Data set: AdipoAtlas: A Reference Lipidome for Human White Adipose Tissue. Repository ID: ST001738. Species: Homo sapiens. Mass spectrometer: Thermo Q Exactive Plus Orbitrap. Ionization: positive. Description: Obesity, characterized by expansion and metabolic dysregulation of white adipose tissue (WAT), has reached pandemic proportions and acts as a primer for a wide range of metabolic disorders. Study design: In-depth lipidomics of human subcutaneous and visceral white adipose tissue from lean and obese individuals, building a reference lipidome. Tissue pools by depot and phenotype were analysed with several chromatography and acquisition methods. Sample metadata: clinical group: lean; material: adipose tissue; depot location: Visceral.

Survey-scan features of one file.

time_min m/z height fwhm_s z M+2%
1.08 432.288 4.6e5 9 2 -
1.08 718.496 3.9e5 7 - -
1.08 549.386 3.5e5 8 - -
1.08 317.211 2.6e5 9 - -
1.09 161.065 6.7e5 10 - -
1.09 448.782 5.0e5 15 - -
1.09 247.121 4.8e5 11 - -
1.09 283.183 2.5e5 4 - -
1.09 684.991 2.5e5 6 - -
1.09 246.130 2.4e5 4 - -
1.09 164.093 2.2e5 3 - -
1.10 656.458 7.4e5 16 2 -
1.10 248.131 3.7e5 5 - -
1.10 189.056 3.6e5 10 - -
1.11 496.850 7.7e5 13 - -
1.11 509.356 7.6e5 12 - -
1.11 176.093 6.5e5 17 - -
1.11 438.292 3.7e5 10 - -
1.11 406.771 3.4e5 6 - -
1.11 283.167 2.9e5 8 - -
1.11 514.286 2.5e5 4 - -
1.12 532.333 3.9e5 8 - -
1.12 418.811 3.4e5 7 - -
1.12 412.306 2.5e5 7 - -
1.13 692.487 6.9e5 11 2 -
1.13 228.113 5.4e5 12 - -
1.13 235.129 4.4e5 12 - -
1.13 878.600 2.7e5 7 - -
1.13 245.079 2.7e5 6 - -
1.14 328.233 2.2e6 10 1 -
1.14 818.584 2.0e6 8 - -
1.14 429.253 2.0e6 21 - -
1.14 404.293 1.8e6 8 2 -
1.14 321.131 1.5e6 10 1 -
1.14 862.626 1.5e6 12 - -
1.14 496.348 1.3e6 13 1 -
1.14 810.558 1.2e6 7 1 -
1.14 521.355 9.0e5 12 1 -
1.14 588.323 9.0e5 15 - -
1.14 269.160 8.1e5 11 - -
1.14 402.270 8.1e5 7 - -
1.14 946.632 6.8e5 10 1 -
1.14 470.795 6.1e5 11 - -
1.14 518.318 4.8e5 9 - -
1.14 670.976 4.3e5 6 - -
1.14 381.143 4.1e5 11 - -
1.14 510.364 4.0e5 10 - -
1.14 929.665 3.5e5 10 2 -
1.14 563.699 3.4e5 4 - -
1.14 916.655 3.1e5 11 - -
1.14 412.226 3.0e5 15 - -
1.14 707.004 2.9e5 17 - -
1.14 465.231 2.8e5 6 - -
1.14 202.185 2.6e5 3 - -
1.14 269.109 2.6e5 7 - -
1.14 752.516 2.5e5 5 - -
1.14 795.508 2.5e5 3 - -
1.14 974.663 2.4e5 6 - -
1.14 860.667 2.4e5 5 - -
1.14 249.097 2.3e5 7 - -
1.14 951.677 2.3e5 3 - -
1.14 704.516 1.5e6 8 - -
1.14 302.206 1.2e6 10 - -
1.14 414.296 9.3e5 8 2 -
1.14 192.123 8.8e5 11 - -
1.14 438.343 6.7e5 6 2 -
1.14 286.186 5.9e5 12 - -
1.14 728.516 5.6e5 8 - -
1.14 298.186 4.5e5 5 - -
1.14 255.064 4.1e5 7 - -
1.14 338.421 4.0e5 6 - -
1.14 286.202 2.8e5 16 - -
1.14 391.285 2.2e5 5 - -
1.15 467.346 6.7e5 9 2 -
1.15 459.804 4.2e5 11 - -
1.15 422.775 3.4e5 6 - -
1.15 423.026 3.3e5 4 - -
1.15 456.281 3.1e5 25 - -
1.15 742.531 2.4e5 4 - -
1.16 246.207 2.4e6 12 1 -
1.16 397.304 1.8e6 10 - -
1.16 678.973 6.4e5 14 - -
1.16 439.351 6.0e5 8 2 -
1.16 425.335 5.8e5 7 - -
1.16 244.108 3.1e5 9 - -
1.16 471.297 3.1e5 8 - -
1.16 434.208 2.8e5 17 - -
1.16 952.180 2.6e5 6 - -
1.17 454.338 1.1e6 8 2 -
1.17 404.311 9.2e5 11 2 -
1.17 568.458 8.3e5 6 1 -
1.17 411.319 3.8e5 9 - -
1.17 297.155 3.8e5 23 - -
1.17 729.017 3.6e5 17 - -
1.17 715.503 3.1e5 21 - -
1.17 593.413 2.9e5 11 - -
1.17 762.522 2.4e5 4 - -
1.17 289.137 2.2e5 6 - -
1.18 440.322 2.6e6 11 2 -
1.18 700.986 8.8e5 20 - -
